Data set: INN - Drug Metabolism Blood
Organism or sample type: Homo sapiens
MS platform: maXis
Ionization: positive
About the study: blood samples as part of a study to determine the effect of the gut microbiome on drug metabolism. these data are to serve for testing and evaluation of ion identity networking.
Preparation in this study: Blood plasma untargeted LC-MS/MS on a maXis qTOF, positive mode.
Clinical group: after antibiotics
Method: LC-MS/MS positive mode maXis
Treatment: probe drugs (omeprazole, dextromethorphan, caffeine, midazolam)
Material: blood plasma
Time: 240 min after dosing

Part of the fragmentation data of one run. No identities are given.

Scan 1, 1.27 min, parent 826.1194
135.001=0.04
188.067=0.29
202.984=0.04
203.050=0.10
205.099=0.33
232.916=0.04
268.988=0.04
393.970=0.05
455.968=0.04
459.059=0.04
463.988=0.04
512.916=0.04
539.969=0.04
603.178=0.03
622.029=1.00
623.030=0.12
624.022=0.03
644.014=0.28
645.010=0.04
648.053=0.05
671.401=0.04
725.097=0.04

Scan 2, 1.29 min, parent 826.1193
135.002=0.03
188.073=0.11
203.054=0.03
205.058=0.04
205.096=0.29
227.988=0.02
249.059=0.03
263.947=0.03
470.124=0.03
480.063=0.02
518.985=0.02
588.958=0.02
622.030=1.00
623.031=0.12
637.233=0.02
644.012=0.08
668.434=0.04
818.048=0.02

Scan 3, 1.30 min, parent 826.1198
146.060=0.03
188.070=0.16
203.052=0.06
205.096=0.27
206.103=0.06
513.158=0.02
540.001=0.03
621.968=0.02
622.029=1.00
623.032=0.10
644.010=0.14
645.009=0.03

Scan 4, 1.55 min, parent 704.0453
80.946=0.03
144.986=0.04
249.040=0.03
388.918=0.04
392.952=0.03
406.933=0.03
488.948=0.04
523.163=0.03
586.765=0.03
591.129=0.04
595.000=0.04
596.913=0.02
603.009=0.03
606.845=0.03
624.924=0.04
644.013=1.00
645.011=0.16

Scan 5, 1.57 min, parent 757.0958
136.087=0.10
420.927=0.04
560.000=0.06
592.000=0.06
597.000=0.04
603.014=0.04
628.878=0.05
638.841=0.06
643.199=0.07
644.007=1.00
645.020=0.16
646.905=0.05
648.993=0.11
688.657=0.04
692.843=0.05
697.242=0.04
700.294=0.05
707.105=0.06
711.913=0.07
733.933=0.06
753.881=0.09

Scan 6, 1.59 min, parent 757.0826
132.983=0.06
135.002=0.10
136.046=0.09
136.074=0.24
140.085=0.14
417.965=0.10
538.006=0.06
641.061=0.06
644.014=1.00
644.889=0.09
645.008=0.16
645.268=0.08
664.948=0.07
713.908=0.06
717.054=0.11
728.436=0.07

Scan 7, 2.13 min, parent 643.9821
85.028=1.00
277.046=0.87
352.011=0.76
474.789=0.69
540.929=0.98
593.821=0.51
610.964=0.89
634.088=0.53
638.869=0.76

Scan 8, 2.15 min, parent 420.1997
184.075=0.10
199.111=0.13
212.126=0.06
243.081=0.13
244.169=0.27
280.864=0.04
330.883=0.04
334.901=0.04
335.206=0.09
346.930=0.08
353.972=0.05
360.034=0.09
420.201=1.00

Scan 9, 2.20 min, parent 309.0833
173.031=0.08
178.088=0.15
185.020=0.11
191.039=0.08
220.144=0.13
250.897=0.06
264.148=0.09
265.098=0.33
292.078=0.05
309.085=1.00

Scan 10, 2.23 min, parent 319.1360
212.950=0.07
224.103=0.05
241.113=0.04
251.053=0.05
261.131=0.14
319.134=1.00

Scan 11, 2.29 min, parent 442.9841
136.074=0.10
151.096=0.14
153.026=0.12
168.101=0.08
186.110=0.07
196.956=0.06
232.987=1.00
233.986=0.10
234.248=0.08
234.978=0.11
235.996=0.08
250.992=0.09
308.992=0.09
339.051=0.09
359.051=0.09
360.097=0.09
372.132=0.13
414.949=0.08
436.968=0.09

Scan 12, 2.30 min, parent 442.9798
101.067=0.09
136.071=0.17
168.079=0.10
197.018=0.07
232.985=1.00
233.065=0.08
233.956=0.07
233.993=0.10
234.980=0.14
236.995=0.09
271.039=0.05
279.041=0.15
282.087=0.11
312.356=0.11
318.962=0.11
323.031=0.12
364.091=0.17
365.085=0.08
442.980=0.12

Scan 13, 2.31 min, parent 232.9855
125.935=0.09
141.982=0.04
153.028=0.44
164.925=0.06
232.985=1.00

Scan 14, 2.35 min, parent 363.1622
128.069=0.07
164.044=0.05
215.003=0.09
219.077=0.06
226.968=0.06
301.108=0.13
305.153=0.15
306.158=0.19
321.028=0.18
328.987=0.07
360.421=0.06
363.164=1.00

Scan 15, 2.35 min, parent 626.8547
261.005=0.06
271.059=0.06
291.940=0.05
300.873=0.06
352.942=0.06
377.016=0.07
393.987=0.05
439.072=0.06
450.712=0.07
457.998=0.05
478.010=0.06
481.005=0.06
486.964=0.06
542.018=0.06
560.016=0.07
563.098=0.06
611.506=0.08
623.035=0.39
623.980=0.06
624.029=1.00
625.033=0.11
626.848=0.08

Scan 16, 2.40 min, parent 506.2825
86.096=0.07
129.101=0.09
155.099=0.08
159.094=0.11
246.113=0.06
278.143=0.07
323.697=0.06
366.729=0.07
401.281=0.08
444.247=0.06
459.246=0.15
459.920=0.12
460.256=0.06
472.777=0.08
473.262=0.07
479.788=0.07
488.260=0.17
488.307=0.11
498.036=0.07
501.524=0.07
501.778=0.06
506.277=1.00

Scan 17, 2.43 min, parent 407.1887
86.097=0.15
129.102=0.06
140.068=0.09
147.080=0.08
175.119=0.08
199.177=0.07
200.138=0.07
205.106=0.07
268.072=0.08
287.077=0.07
288.169=0.07
288.200=0.10
303.948=0.08
316.892=0.07
326.124=0.10
347.116=0.08
349.184=0.10
350.198=0.07
364.934=0.08
368.429=0.11
405.009=0.12
407.192=1.00

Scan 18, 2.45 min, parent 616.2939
206.052=0.40
206.966=0.42
225.931=0.54
245.932=0.66
269.938=0.80
271.026=0.43
320.883=0.45
351.924=0.43
351.965=0.72
352.942=0.43
378.218=0.46
382.979=0.58
393.965=0.42
395.972=0.41
431.231=0.51
442.528=0.49
449.665=0.46
475.982=0.46
477.983=0.66
487.537=0.49
540.004=1.00
558.030=0.69

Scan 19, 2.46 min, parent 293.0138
81.067=0.07
132.063=0.13
160.057=0.06
163.007=0.06
208.022=0.06
216.121=0.06
293.017=1.00

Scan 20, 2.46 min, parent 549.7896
110.070=0.17
131.073=0.02
138.063=0.02
169.074=0.03
175.115=0.04
176.119=0.02
181.056=0.03
216.105=0.03
296.154=0.05
311.137=0.02
312.121=0.02
314.978=0.03
317.134=0.03
324.145=0.12
341.264=0.03
367.137=0.02
430.795=0.02
453.190=0.02
465.999=0.02
482.260=0.03
491.217=0.02
549.789=1.00

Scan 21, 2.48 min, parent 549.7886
110.068=0.07
132.078=0.06
138.066=0.09
159.092=0.10
165.079=0.03
167.059=0.04
169.074=0.03
170.055=0.05
269.184=0.04
286.938=0.03
288.123=0.04
296.152=0.07
297.161=0.05
314.988=0.03
324.148=0.03
453.736=0.03
465.066=0.03
472.271=0.03
517.039=0.04
526.025=0.04
530.275=0.03
549.789=1.00

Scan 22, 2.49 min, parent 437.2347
133.097=0.06
140.002=0.11
156.136=0.10
173.092=0.09
175.110=0.11
220.101=0.15
235.154=0.13
248.033=0.12
248.166=0.05
252.129=0.09
338.947=0.12
357.810=0.05
394.241=0.10
437.230=1.00

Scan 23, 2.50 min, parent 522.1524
149.072=0.03
165.057=0.03
183.086=0.04
187.144=0.03
198.058=0.20
203.140=0.04
204.094=0.04
239.088=0.03
273.030=0.03
328.111=0.03
344.102=0.04
346.122=0.17
374.093=0.09
385.155=0.03
387.283=0.03
396.101=0.04
445.126=0.03
452.134=0.03
464.810=0.03
486.148=0.04
520.144=0.05
522.154=1.00

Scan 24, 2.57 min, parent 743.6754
169.061=0.04
230.074=0.07
240.135=0.10
252.139=0.03
268.123=0.04
337.148=0.07
344.182=0.03
355.182=0.04
483.263=0.03
497.197=0.05
504.777=0.07
578.303=0.08
671.843=0.03
680.347=0.10
680.852=0.06
737.342=0.05
737.683=0.04
738.003=0.09
738.331=0.08
738.666=0.03
740.293=0.04
743.674=1.00

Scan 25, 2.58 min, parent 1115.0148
80.945=0.11
211.141=0.13
426.933=0.11
432.109=0.12
508.135=0.10
612.301=0.10
724.886=0.14
725.060=0.12
768.977=0.10
847.980=0.15
848.930=0.15
869.711=0.11
922.119=0.16
930.763=0.10
942.540=0.10
965.061=0.10
979.803=0.10
1032.121=0.10
1044.550=0.16
1077.702=0.15
1106.701=0.11
1115.008=1.00

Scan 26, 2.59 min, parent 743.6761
230.077=0.03
240.135=0.07
337.150=0.08
354.175=0.05
498.197=0.05
504.766=0.05
578.306=0.05
611.220=0.03
643.616=0.04
648.958=0.04
651.826=0.03
654.294=0.03
680.351=0.10
680.851=0.09
681.358=0.03
695.365=0.03
732.338=0.05
732.656=0.04
737.662=0.14
737.996=0.09
738.994=0.05
743.677=1.00

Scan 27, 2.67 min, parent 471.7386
86.096=1.00
132.101=0.50
144.086=0.06
201.124=0.14
214.932=0.08
296.146=0.20
297.146=0.07
324.144=0.27
349.656=0.07
350.151=0.08
362.140=0.07
369.679=0.07
383.185=0.13
390.863=0.08
397.195=0.12
421.469=0.10
434.076=0.09
435.172=0.13
453.090=0.08
453.344=0.07
454.111=0.08
456.714=0.07

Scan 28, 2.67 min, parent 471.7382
86.096=1.00
132.102=0.65
159.095=0.11
178.132=0.07
201.122=0.09
212.041=0.07
216.104=0.06
238.040=0.07
239.087=0.06
278.123=0.06
296.156=0.18
324.151=0.17
332.124=0.07
335.652=0.06
341.150=0.06
349.153=0.07
364.952=0.07
392.185=0.08
406.186=0.10
453.205=0.06
453.271=0.10
453.342=0.13

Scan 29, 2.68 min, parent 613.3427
120.077=0.08
129.100=0.09
171.121=0.09
226.074=0.09
247.038=0.08
331.150=0.11
367.229=0.07
389.010=0.06
402.995=0.06
414.974=0.06
440.900=0.10
450.193=0.11
489.137=0.08
490.717=0.11
497.144=0.08
502.063=0.08
510.974=0.07
511.122=0.08
521.089=0.06
538.480=0.08
606.229=0.08
613.341=1.00

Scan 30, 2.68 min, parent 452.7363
182.149=0.26
201.162=0.26
203.027=0.29
209.116=0.37
210.148=0.35
248.144=0.40
263.136=1.00
283.043=0.23
308.270=0.29
313.014=0.29
317.014=0.29
326.271=0.44
356.204=0.28
370.701=0.27
386.150=0.29
390.182=0.24
417.190=0.29
435.336=0.79
436.334=0.49
437.170=0.26
451.203=0.41
452.738=0.54
